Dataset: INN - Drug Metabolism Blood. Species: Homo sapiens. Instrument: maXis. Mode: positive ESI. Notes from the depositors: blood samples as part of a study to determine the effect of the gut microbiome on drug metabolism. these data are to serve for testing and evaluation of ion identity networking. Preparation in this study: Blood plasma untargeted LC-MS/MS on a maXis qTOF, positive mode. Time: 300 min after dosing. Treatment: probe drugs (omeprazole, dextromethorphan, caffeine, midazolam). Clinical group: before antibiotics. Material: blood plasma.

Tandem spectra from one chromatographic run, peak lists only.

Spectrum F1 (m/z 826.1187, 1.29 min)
++++ above 50% of base peak	622.0287
+++ 15-50%	188.0694 / 205.0982 / 623.0294
++ 4-15%	204.8667 / 206.0952 / 352.9379 / 415.9937 / 573.1246 / 617.2015 / 621.9622 / 624.0281 / 628.6769 / 744.7096

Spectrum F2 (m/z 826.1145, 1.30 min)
++++ above 50% of base peak	622.0272
++ 4-15%	188.0699 / 189.0727 / 205.0724 / 205.0948 / 206.1031 / 351.9576 / 612.7948 / 621.9673 / 623.0322 / 626.8877 / 725.9981 / 775.9819
+ below 4%	623.5120

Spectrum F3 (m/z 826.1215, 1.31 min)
++++ above 50% of base peak	622.0251
+++ 15-50%	188.0703 / 205.0993 / 623.0263
++ 4-15%	159.0896 / 186.9629 / 189.0748 / 203.0792 / 539.9905 / 621.9616 / 624.0401 / 644.0093 / 674.9335 / 710.4363

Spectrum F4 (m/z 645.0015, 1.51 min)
++++ above 50% of base peak	233.1242 / 335.9449 / 384.9578 / 450.8846 / 489.9389 / 590.1503 / 627.9889
+++ 15-50%	558.0010 / 633.5037

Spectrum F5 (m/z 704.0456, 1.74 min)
++++ above 50% of base peak	644.0131
+++ 15-50%	645.0195
++ 4-15%	84.0571 / 390.8878 / 475.9999 / 518.7889 / 560.9042 / 565.3839 / 573.0835 / 603.0316 / 615.7117 / 635.0165 / 658.7839 / 702.0895

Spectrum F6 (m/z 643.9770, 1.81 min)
++++ above 50% of base peak	250.9212 / 348.8867 / 545.7140 / 549.8787 / 598.9263
+++ 15-50%	329.1173 / 520.7326 / 564.8858 / 635.0423

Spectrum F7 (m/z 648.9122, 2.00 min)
++++ above 50% of base peak	648.9145
+++ 15-50%	91.0389 / 129.0994 / 217.0794 / 223.1083 / 278.1202 / 390.1747 / 396.8663 / 418.2651 / 432.1959 / 444.1724 / 516.9614 / 547.2385 / 560.7787

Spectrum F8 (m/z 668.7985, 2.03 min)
++++ above 50% of base peak	622.0269
++ 4-15%	80.9470 / 82.9455 / 167.0660 / 210.0503 / 212.9171 / 398.3844 / 407.9117 / 477.8652 / 540.0008 / 544.9551 / 588.8113 / 594.2300 / 623.0349

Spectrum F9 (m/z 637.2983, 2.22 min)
++++ above 50% of base peak	637.2980
+++ 15-50%	258.1857
++ 4-15%	215.1483 / 259.1664 / 278.2170 / 460.9681 / 489.9883 / 506.8742 / 529.4431 / 535.9429 / 542.1354 / 551.9396 / 564.9255 / 631.3914

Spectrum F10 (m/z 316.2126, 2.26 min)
++++ above 50% of base peak	316.2121
+++ 15-50%	102.0905
++ 4-15%	84.0796 / 128.1078 / 137.0515 / 254.8423 / 257.9989 / 272.1951

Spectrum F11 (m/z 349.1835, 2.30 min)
++++ above 50% of base peak	349.1825
++ 4-15%	147.0002 / 261.1626 / 267.0001 / 282.1019 / 315.1358
+ below 4%	249.0156

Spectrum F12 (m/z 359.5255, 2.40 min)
++++ above 50% of base peak	120.0824 / 210.1237
+++ 15-50%	281.1477 / 307.1523 / 329.6625 / 353.8617
++ 4-15%	86.0631 / 166.1192 / 175.0989 / 184.1078 / 209.1373 / 306.1595 / 318.1657 / 322.1822

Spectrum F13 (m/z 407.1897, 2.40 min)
++++ above 50% of base peak	407.1900
++ 4-15%	192.8501 / 216.9068 / 217.0491 / 220.8532 / 260.8474 / 286.9922 / 290.8745 / 311.0190 / 350.1862 / 405.2672
+ below 4%	303.0086

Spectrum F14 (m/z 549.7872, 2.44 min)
++++ above 50% of base peak	549.7856
++ 4-15%	138.0688 / 157.1077 / 169.0757 / 175.1239 / 256.2133 / 314.9952 / 331.2352 / 377.1428 / 454.9518 / 470.2192 / 481.1779 / 486.5810 / 504.2069

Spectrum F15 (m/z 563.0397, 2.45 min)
++++ above 50% of base peak	293.0135
+++ 15-50%	295.0071
++ 4-15%	271.0345 / 292.9737 / 294.0150 / 314.9899 / 357.2126
+ below 4%	377.1198 / 444.0539 / 500.2126 / 541.7855

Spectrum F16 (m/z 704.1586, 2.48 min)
++++ above 50% of base peak	644.0105
+++ 15-50%	204.0894 / 254.1450 / 274.0918 / 292.1093
++ 4-15%	126.0542 / 144.0653 / 197.0480 / 228.1228 / 275.0934 / 456.2758 / 495.2515 / 621.8348 / 645.0324

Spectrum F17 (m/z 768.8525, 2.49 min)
++++ above 50% of base peak	768.8500
+++ 15-50%	313.1193
++ 4-15%	169.0603 / 255.1695 / 338.1882 / 374.1436 / 391.1366 / 445.2495 / 446.2428 / 560.2235 / 645.3385 / 648.0631 / 725.3936 / 752.6785

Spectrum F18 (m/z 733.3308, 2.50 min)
++++ above 50% of base peak	136.0750 / 733.3293
+++ 15-50%	182.0610 / 182.0821 / 183.0945 / 440.1814 / 645.3256 / 712.6971
++ 4-15%	165.0553 / 230.0812 / 239.1032 / 297.1243 / 707.2028 / 728.5135

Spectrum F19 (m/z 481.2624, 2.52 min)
++++ above 50% of base peak	481.2620
++ 4-15%	86.1005 / 245.1862 / 294.1584 / 365.9900 / 369.9761 / 379.1068 / 388.0522 / 391.0663 / 392.1965 / 393.8698 / 432.8724 / 439.1302

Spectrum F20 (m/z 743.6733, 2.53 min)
++++ above 50% of base peak	743.6750
+++ 15-50%	240.1337 / 680.3592
++ 4-15%	133.9836 / 202.0806 / 382.1671 / 426.7360 / 480.1754 / 496.2749 / 497.2218 / 644.0075 / 648.9431 / 731.7172 / 732.3309

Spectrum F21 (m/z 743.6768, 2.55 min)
++++ above 50% of base peak	743.6752
++ 4-15%	87.0558 / 230.0752 / 240.1389 / 337.1571 / 382.1737 / 497.1923 / 504.7652 / 578.2974 / 680.3469 / 680.8552 / 737.6603 / 737.9996 / 738.3383

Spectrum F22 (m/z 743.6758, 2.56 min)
++++ above 50% of base peak	743.6750
+++ 15-50%	680.3443
++ 4-15%	230.0748 / 238.0863 / 240.1352 / 241.0824 / 269.1331 / 337.1534 / 354.1815 / 382.1649 / 500.2899 / 504.7696 / 634.3392 / 738.0004

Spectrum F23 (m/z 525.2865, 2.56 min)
++++ above 50% of base peak	525.2867
++ 4-15%	220.9390 / 232.9843 / 315.1014 / 328.8821 / 340.0016 / 383.9923 / 406.0672 / 456.9961 / 493.2910 / 495.1032 / 517.1088

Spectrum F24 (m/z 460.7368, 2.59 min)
++++ above 50% of base peak	263.1397
+++ 15-50%	264.1407 / 378.1873 / 424.2243
++ 4-15%	116.0725 / 157.1042 / 184.1078 / 254.1842 / 311.3740 / 360.6524 / 364.1945 / 366.9396 / 378.6928 / 460.7408

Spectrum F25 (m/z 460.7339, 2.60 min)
++++ above 50% of base peak	263.1406
+++ 15-50%	264.1411 / 460.7309
++ 4-15%	166.0870 / 208.1748 / 209.1424 / 254.1637 / 286.1601 / 350.1715 / 362.8857 / 364.1990 / 378.7049 / 425.2130 / 451.7295

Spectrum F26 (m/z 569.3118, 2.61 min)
++++ above 50% of base peak	569.3140
++ 4-15%	199.1796 / 227.9129 / 250.0515 / 302.2151 / 314.9307 / 395.1494 / 456.6974 / 475.4181 / 500.6588 / 511.5751 / 512.8804 / 522.2404 / 567.1865

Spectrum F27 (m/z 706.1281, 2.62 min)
++++ above 50% of base peak	644.0104
++ 4-15%	155.0865 / 169.1305 / 173.1335 / 187.0718 / 228.1341 / 449.9118 / 464.1924 / 477.8600 / 491.7747 / 519.2750 / 532.8264 / 568.0045 / 662.9901

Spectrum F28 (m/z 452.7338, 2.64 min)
++++ above 50% of base peak	263.1425
+++ 15-50%	239.0871 / 361.1856 / 368.9276 / 452.7364
++ 4-15%	157.1068 / 302.9388 / 321.6732 / 323.2338 / 339.2141 / 396.1407 / 411.9352 / 429.7417 / 447.2068

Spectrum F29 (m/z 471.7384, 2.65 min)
++++ above 50% of base peak	86.0958
+++ 15-50%	110.0726 / 132.1009 / 173.1312 / 324.1468
++ 4-15%	152.0842 / 159.0960 / 245.1879 / 270.9768 / 296.1509 / 339.1340 / 341.1338 / 397.1728 / 435.1703

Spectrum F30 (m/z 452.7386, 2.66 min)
++++ above 50% of base peak	263.1397
+++ 15-50%	254.1510 / 264.1420 / 306.9380 / 336.2268 / 377.9406 / 452.7390
++ 4-15%	120.0828 / 178.1114 / 237.1407 / 280.0755 / 313.1660 / 347.6678 / 443.7462

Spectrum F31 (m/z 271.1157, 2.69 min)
++++ above 50% of base peak	271.1152
++ 4-15%	85.0263 / 224.1228

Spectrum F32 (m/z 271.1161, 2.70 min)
++++ above 50% of base peak	271.1144
++ 4-15%	80.9489 / 136.0084 / 149.0503 / 188.9176 / 229.9635 / 252.8715
+ below 4%	164.9192 / 195.1805 / 247.9834

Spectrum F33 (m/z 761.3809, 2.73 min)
++++ above 50% of base peak	434.2054
+++ 15-50%	435.2123
++ 4-15%	269.1236 / 270.1057 / 337.1538 / 347.1324 / 385.1845 / 389.1978 / 416.1913 / 417.1845 / 436.2137 / 582.3032 / 716.3845 / 738.2722

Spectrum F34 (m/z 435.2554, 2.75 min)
++++ above 50% of base peak	435.2585
++ 4-15%	109.0294 / 159.9673 / 234.0568 / 317.1131 / 337.1003 / 345.1802 / 353.0336 / 388.8224 / 393.0276 / 417.0816 / 418.9811
+ below 4%	188.8657

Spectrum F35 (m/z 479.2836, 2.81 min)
++++ above 50% of base peak	479.2827
++ 4-15%	86.0564 / 104.0516 / 124.0341 / 214.0156 / 258.1051 / 279.2341 / 298.9584 / 316.0774 / 361.9764 / 378.9319 / 400.0789 / 462.0888 / 477.2586

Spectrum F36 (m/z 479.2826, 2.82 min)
++++ above 50% of base peak	479.2852
++ 4-15%	134.0611 / 135.1402 / 141.0144 / 237.0702 / 257.0884 / 300.0341 / 415.1351 / 456.2620 / 476.9125 / 477.2929
+ below 4%	354.8145

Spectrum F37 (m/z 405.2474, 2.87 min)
++++ above 50% of base peak	405.2505
++ 4-15%	206.9280 / 285.8775 / 303.0973 / 342.8648 / 345.0065 / 350.8966 / 355.9319 / 389.1367 / 403.2285

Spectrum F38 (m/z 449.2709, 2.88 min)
++++ above 50% of base peak	449.2723
++ 4-15%	136.0453 / 163.1300 / 165.0552 / 175.0272 / 184.0831 / 246.9908 / 275.0987 / 298.1473 / 346.0396 / 349.6646 / 351.1876 / 380.7078 / 447.2623

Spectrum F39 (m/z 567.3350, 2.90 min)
++++ above 50% of base peak	567.3379
+++ 15-50%	389.2320 / 565.2653
++ 4-15%	376.9533 / 379.8419 / 411.0420 / 445.0955 / 495.3037 / 503.2644 / 508.0887 / 512.7383 / 563.0262 / 564.6200 / 565.3076

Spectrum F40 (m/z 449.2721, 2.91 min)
++++ above 50% of base peak	449.2720
+++ 15-50%	243.0903
++ 4-15%	145.0446 / 160.0747 / 193.1194 / 208.8883 / 232.8364 / 275.1655 / 288.9091 / 290.8972 / 309.1073 / 346.9877 / 380.1008 / 414.1995

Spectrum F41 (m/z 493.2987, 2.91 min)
++++ above 50% of base peak	493.3006
++ 4-15%	171.1139 / 185.0798 / 239.1255 / 257.2045 / 319.2015 / 321.1216 / 369.9444 / 374.2321 / 384.1338 / 422.9938 / 424.8352 / 435.2105 / 482.5316

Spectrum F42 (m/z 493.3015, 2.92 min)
++++ above 50% of base peak	493.2990
+++ 15-50%	257.1923 / 303.1916
++ 4-15%	177.1138 / 206.8922 / 239.1814 / 285.1856 / 321.2065 / 386.8690 / 443.3029
+ below 4%	229.1562 / 235.0382 / 327.1091 / 421.4916

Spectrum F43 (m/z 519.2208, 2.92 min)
++++ above 50% of base peak	199.0227 / 343.1851 / 519.2131
+++ 15-50%	181.0077 / 344.2002 / 349.3626 / 516.2886 / 516.7855
++ 4-15%	133.0816 / 231.0685 / 347.1850 / 350.8383 / 475.7708 / 480.9225

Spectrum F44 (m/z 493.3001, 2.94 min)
++++ above 50% of base peak	493.2962
+++ 15-50%	303.1953
++ 4-15%	135.0459 / 169.0533 / 239.1819 / 257.1902 / 276.1519 / 285.1832 / 286.8462 / 303.1616 / 312.1048 / 321.2039 / 430.7340 / 491.2779

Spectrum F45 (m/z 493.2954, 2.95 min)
++++ above 50% of base peak	493.2999
++ 4-15%	159.1168 / 257.1582 / 257.1985 / 285.1796 / 301.1251 / 303.1976 / 388.1273 / 424.8916 / 491.2731
+ below 4%	184.0525 / 378.7711 / 385.0493 / 434.4862

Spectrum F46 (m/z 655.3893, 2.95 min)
++++ above 50% of base peak	655.3893
++ 4-15%	173.1380 / 175.0344 / 200.1077 / 275.1126 / 288.9152 / 308.1583 / 355.0930 / 518.2816 / 537.1451 / 539.6046 / 546.1279 / 553.0547 / 573.1429

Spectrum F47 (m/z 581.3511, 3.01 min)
++++ above 50% of base peak	581.3511
++ 4-15%	294.8145 / 309.1854 / 314.8711 / 332.9391 / 386.8386 / 398.0987 / 403.1901 / 406.8544 / 457.8114 / 535.2009 / 579.3324
+ below 4%	288.9222 / 383.9088

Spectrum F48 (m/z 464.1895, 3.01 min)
++++ above 50% of base peak	288.1597 / 464.1851
+++ 15-50%	203.0716
++ 4-15%	194.9436 / 221.0846 / 270.1348 / 289.1549 / 291.0214 / 292.9799 / 298.0478 / 377.8303 / 398.9207 / 433.2698 / 451.4559

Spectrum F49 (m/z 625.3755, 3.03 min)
++++ above 50% of base peak	622.0284
+++ 15-50%	623.0297 / 625.3766
++ 4-15%	540.0065
+ below 4%	558.0195

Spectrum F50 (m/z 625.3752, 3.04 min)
++++ above 50% of base peak	622.0292
+++ 15-50%	623.0314
++ 4-15%	540.0117 / 625.3784
+ below 4%	393.9718

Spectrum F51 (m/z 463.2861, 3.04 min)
++++ above 50% of base peak	463.2850
+++ 15-50%	241.0686 / 288.1540
++ 4-15%	160.0523 / 168.9946 / 187.1504 / 203.0676 / 206.9278 / 242.8700 / 247.0640 / 273.1250 / 286.1254 / 442.0070 / 461.2886

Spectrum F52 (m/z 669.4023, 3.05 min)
++++ above 50% of base peak	669.4016
+++ 15-50%	622.0309
++ 4-15%	121.0859 / 236.9211 / 249.1357 / 405.8706 / 413.2857 / 496.9597 / 513.2211 / 550.8876 / 567.8051 / 623.0272 / 623.6880 / 624.9974

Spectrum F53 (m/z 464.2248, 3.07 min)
++++ above 50% of base peak	297.1232 / 464.2192
+++ 15-50%	288.1588 / 298.1245
++ 4-15%	189.1201 / 211.0892 / 212.0716 / 223.1208 / 289.0116 / 289.1512 / 299.0044 / 317.1439 / 404.1946 / 447.2344

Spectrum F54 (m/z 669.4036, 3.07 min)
++++ above 50% of base peak	669.3995
++ 4-15%	86.0969 / 120.0811 / 244.9296 / 279.9803 / 350.8973 / 517.2549 / 525.3908 / 587.7790 / 588.0645 / 595.5187 / 622.0264 / 622.0605 / 623.0497

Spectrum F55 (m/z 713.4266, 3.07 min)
++++ above 50% of base peak	713.4296
++ 4-15%	134.0337 / 152.9879 / 159.0271 / 226.0814 / 254.1505 / 404.1539 / 511.7859 / 527.8486 / 542.8271 / 553.8248 / 616.9907 / 640.5055 / 641.3163

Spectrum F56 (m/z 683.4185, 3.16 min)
++++ above 50% of base peak	683.4219
++ 4-15%	120.0870 / 171.0730 / 327.0184 / 437.2265 / 456.2535 / 654.8279 / 678.3521
+ below 4%	121.0776 / 129.1012 / 509.6602 / 528.7433 / 552.4212 / 643.2797

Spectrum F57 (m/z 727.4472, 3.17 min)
++++ above 50% of base peak	727.4444
+++ 15-50%	211.1417 / 330.1456
++ 4-15%	84.0441 / 129.0995 / 130.0638 / 199.1106 / 210.1285 / 217.1356 / 316.1725 / 388.2189 / 578.5624 / 685.3765 / 702.6860

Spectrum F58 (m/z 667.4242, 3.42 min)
++++ above 50% of base peak	667.4265
+++ 15-50%	315.0956 / 315.1323
++ 4-15%	120.0834 / 188.0680 / 225.1545 / 226.1538 / 233.0935 / 467.2181 / 488.2726 / 494.2762 / 529.2114 / 560.1534 / 572.6672

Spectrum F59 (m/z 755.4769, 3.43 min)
++++ above 50% of base peak	755.4728
++ 4-15%	110.0743 / 120.0806 / 129.1028 / 136.0757 / 304.6875 / 456.7572 / 646.3206 / 690.6021 / 697.0584 / 718.7236 / 726.8644 / 740.0640 / 741.7305

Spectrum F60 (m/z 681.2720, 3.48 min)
++++ above 50% of base peak	299.1381 / 429.1667
+++ 15-50%	300.1434 / 430.1690
++ 4-15%	225.0998 / 294.1146 / 401.1588 / 402.8302 / 431.1838 / 439.2608 / 482.8621 / 534.6688 / 649.2493 / 681.2818

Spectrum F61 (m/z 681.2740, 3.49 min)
++++ above 50% of base peak	299.1400 / 429.1655
+++ 15-50%	300.1420 / 681.2760
++ 4-15%	150.9756 / 199.0920 / 216.1307 / 298.9384 / 430.1654 / 431.1707 / 480.1856 / 482.9189 / 548.2090 / 649.2575

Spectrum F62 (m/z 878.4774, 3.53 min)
++++ above 50% of base peak	120.0822 / 129.1002 / 159.0951 / 878.4805
+++ 15-50%	102.0530 / 201.1261 / 217.0810 / 841.4150 / 847.2861 / 853.4472 / 862.1794 / 863.8723 / 864.0024 / 875.3890

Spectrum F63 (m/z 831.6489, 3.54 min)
++++ above 50% of base peak	120.0810 / 159.0909
+++ 15-50%	129.1043 / 132.0768 / 195.0780 / 201.1233 / 207.1180 / 794.3965 / 800.4178 / 807.9661 / 810.1115 / 826.3772 / 827.8642 / 828.7440

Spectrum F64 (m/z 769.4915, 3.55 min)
++++ above 50% of base peak	769.4924
++ 4-15%	81.0350 / 86.0948 / 120.0792 / 129.1028 / 159.0849 / 217.0803 / 697.9485 / 729.7492 / 740.2039 / 760.9116 / 763.1680 / 763.7001 / 767.8140

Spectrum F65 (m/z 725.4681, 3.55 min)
++++ above 50% of base peak	725.4648
+++ 15-50%	136.0756
++ 4-15%	84.0852 / 88.0387 / 120.0837 / 159.0951 / 217.0834 / 255.0929 / 321.7014 / 509.6093 / 690.1516 / 709.3715 / 721.9988 / 722.3961

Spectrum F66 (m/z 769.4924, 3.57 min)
++++ above 50% of base peak	769.4940
++ 4-15%	84.0442 / 86.0972 / 120.0799 / 129.1024 / 435.7492 / 472.3159 / 562.8281 / 599.5731 / 599.8207 / 647.4777 / 707.7062 / 753.8713 / 764.7953

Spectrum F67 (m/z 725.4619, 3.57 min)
++++ above 50% of base peak	725.4669
++ 4-15%	86.0970 / 120.0818 / 130.0624 / 136.0820 / 197.0955 / 273.1324 / 532.3214 / 553.1165 / 568.2985 / 594.3215 / 599.3138 / 606.9099 / 704.0744

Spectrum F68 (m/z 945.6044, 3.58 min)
++++ above 50% of base peak	945.5966
+++ 15-50%	96.0447 / 138.0543 / 144.0656 / 168.0659 / 186.0763 / 274.0933 / 366.1398 / 450.2376 / 912.8287 / 916.1619 / 916.9190 / 933.2908 / 938.4088

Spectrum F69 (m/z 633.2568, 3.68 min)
++++ above 50% of base peak	633.2547
+++ 15-50%	299.1425
++ 4-15%	189.1640 / 300.1478 / 301.1504 / 328.1388 / 413.1992 / 427.1577 / 429.1638 / 430.1777 / 454.2150 / 578.7969 / 588.8314 / 630.0029

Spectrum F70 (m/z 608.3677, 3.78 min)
++++ above 50% of base peak	608.3748
+++ 15-50%	343.1194 / 508.8392 / 537.3492 / 566.1431
++ 4-15%	119.0054 / 254.1990 / 307.0593 / 377.1248 / 420.1770 / 476.1490 / 501.1605 / 510.9762 / 519.1579

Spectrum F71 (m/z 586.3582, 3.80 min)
++++ above 50% of base peak	586.3599
+++ 15-50%	583.2518
++ 4-15%	161.1194 / 236.1572 / 298.1321 / 386.1468 / 433.0298 / 449.1805 / 471.1889 / 480.1195 / 512.9171 / 516.9400 / 532.2711 / 544.8524

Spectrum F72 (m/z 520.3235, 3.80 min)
++++ above 50% of base peak	520.3210
++ 4-15%	89.0594 / 126.0212 / 162.0709 / 166.1638 / 209.1265 / 254.1998 / 260.1531 / 282.1707 / 341.8489 / 361.2637 / 365.9925 / 444.1406 / 447.1956

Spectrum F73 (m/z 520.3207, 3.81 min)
++++ above 50% of base peak	520.3235
+++ 15-50%	89.0599
++ 4-15%	103.0739 / 133.0870 / 191.1241 / 263.9368 / 289.1571 / 303.2009 / 311.1890 / 338.1906 / 356.6845 / 437.5089 / 463.7586 / 517.3161

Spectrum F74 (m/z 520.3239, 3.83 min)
++++ above 50% of base peak	520.3199
+++ 15-50%	147.1028
++ 4-15%	89.0626 / 162.1091 / 187.1144 / 191.1295 / 283.9406 / 307.2312 / 327.1290 / 345.9385 / 413.2351 / 474.2011 / 479.1393 / 499.7911

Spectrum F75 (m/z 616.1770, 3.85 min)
++++ above 50% of base peak	616.1783
+++ 15-50%	557.1669
++ 4-15%	498.1437 / 558.1708 / 614.1834
+ below 4%	228.9075 / 413.2512 / 443.2027 / 470.2291 / 497.1610 / 499.1392 / 540.0699 / 546.3907 / 580.3306

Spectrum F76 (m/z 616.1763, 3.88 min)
++++ above 50% of base peak	616.1771
++ 4-15%	498.1480 / 557.1636 / 614.1823
+ below 4%	497.1382 / 499.1555 / 539.9927 / 555.1728 / 558.1624 / 559.1630 / 613.9885

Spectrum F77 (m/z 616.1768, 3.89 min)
++++ above 50% of base peak	616.1772
++ 4-15%	498.1470 / 557.1623 / 614.1838
+ below 4%	482.1268 / 499.1530 / 543.1473 / 555.1602 / 556.1755 / 558.1705 / 559.1701 / 614.1244

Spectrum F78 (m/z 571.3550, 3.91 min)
++++ above 50% of base peak	571.3542
++ 4-15%	102.9369 / 103.0755 / 131.0700 / 191.1277 / 211.1324 / 271.8464 / 321.2103 / 359.2979 / 391.3025 / 400.7893 / 415.1716 / 444.1538 / 515.7162

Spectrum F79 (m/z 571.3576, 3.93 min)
++++ above 50% of base peak	571.3575
+++ 15-50%	89.0605 / 133.0860
++ 4-15%	165.1007 / 191.1243 / 209.1476 / 231.1386 / 277.1850 / 313.3076 / 393.2072 / 430.4391 / 437.7415 / 464.7418 / 529.2051

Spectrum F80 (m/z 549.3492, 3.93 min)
++++ above 50% of base peak	530.1979 / 549.3463
+++ 15-50%	341.1158 / 529.1876 / 547.2241
++ 4-15%	179.0973 / 231.1154 / 257.0891 / 265.0999 / 337.1045 / 371.0211 / 454.2930 / 511.1965 / 512.1797

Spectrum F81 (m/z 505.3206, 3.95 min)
++++ above 50% of base peak	505.3205
+++ 15-50%	89.0580
++ 4-15%	129.0930 / 143.1060 / 154.1144 / 191.1261 / 225.8104 / 238.1387 / 341.2035 / 385.8544 / 388.7940 / 438.3537 / 472.7724 / 486.9295

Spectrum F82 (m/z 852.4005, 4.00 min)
++++ above 50% of base peak	437.1944
+++ 15-50%	438.1954
++ 4-15%	272.1337 / 274.0989 / 655.3936 / 678.0260 / 691.0314 / 802.3871 / 804.7852 / 817.6404 / 821.5549 / 842.2401 / 847.1364
+ below 4%	794.4459

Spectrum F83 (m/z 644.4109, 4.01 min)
++++ above 50% of base peak	644.4028
+++ 15-50%	355.7343
++ 4-15%	133.0892 / 351.1991 / 354.8438 / 361.9081 / 372.8445 / 462.0356 / 471.3687 / 474.7957 / 493.4474 / 584.9468 / 624.3187 / 641.9286

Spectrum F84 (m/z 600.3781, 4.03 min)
++++ above 50% of base peak	600.3790
+++ 15-50%	205.1398
++ 4-15%	133.1008 / 148.1040 / 201.1117 / 239.1027 / 258.1628 / 272.9972 / 312.0072 / 417.2546 / 469.1760 / 550.0139 / 551.0688 / 598.8629

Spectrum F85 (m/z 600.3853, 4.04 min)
++++ above 50% of base peak	600.3788
++ 4-15%	99.0825 / 114.9195 / 147.1019 / 237.0783 / 249.1037 / 281.0723 / 418.7928 / 496.9558 / 503.6767 / 517.2604 / 519.3167 / 561.2631 / 571.7510

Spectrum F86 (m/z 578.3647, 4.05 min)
++++ above 50% of base peak	578.3644
+++ 15-50%	147.1034
++ 4-15%	103.9778 / 132.9867 / 133.0865 / 154.1071 / 190.1582 / 251.1684 / 317.1495 / 353.7447 / 356.7538 / 409.2204 / 503.8785 / 575.9705

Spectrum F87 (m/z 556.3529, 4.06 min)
++++ above 50% of base peak	556.3561
++ 4-15%	103.0760 / 117.0894 / 147.0868 / 173.9447 / 186.1598 / 198.1348 / 235.1620 / 293.2100 / 313.0890 / 319.1703 / 388.7311 / 474.1086 / 480.7875

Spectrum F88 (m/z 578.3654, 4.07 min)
++++ above 50% of base peak	578.3625
++ 4-15%	103.0749 / 160.1144 / 178.0841 / 200.9886 / 226.9539 / 468.9294 / 485.8569 / 486.2775 / 492.7252 / 492.9674 / 500.3178 / 501.5955 / 526.9819

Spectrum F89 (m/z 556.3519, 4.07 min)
++++ above 50% of base peak	556.3489
++ 4-15%	129.0920 / 161.1199 / 235.1564 / 347.7168 / 388.0988 / 436.2176 / 470.1010 / 491.9275 / 492.9717 / 514.2950 / 519.8803 / 531.6839 / 553.8429

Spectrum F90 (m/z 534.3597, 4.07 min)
++++ above 50% of base peak	96.0899 / 176.1211 / 209.0534 / 231.8999 / 288.3463 / 382.8464 / 395.1989 / 398.7955 / 445.8370 / 495.3422 / 504.6630
+++ 15-50%	309.0492 / 531.8632

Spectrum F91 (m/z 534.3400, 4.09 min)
++++ above 50% of base peak	534.3386
+++ 15-50%	412.3567 / 531.3332
++ 4-15%	83.0870 / 173.0462 / 194.9309 / 205.1975 / 256.0471 / 263.1882 / 407.1521 / 451.1956 / 461.2993 / 468.2489 / 488.2562
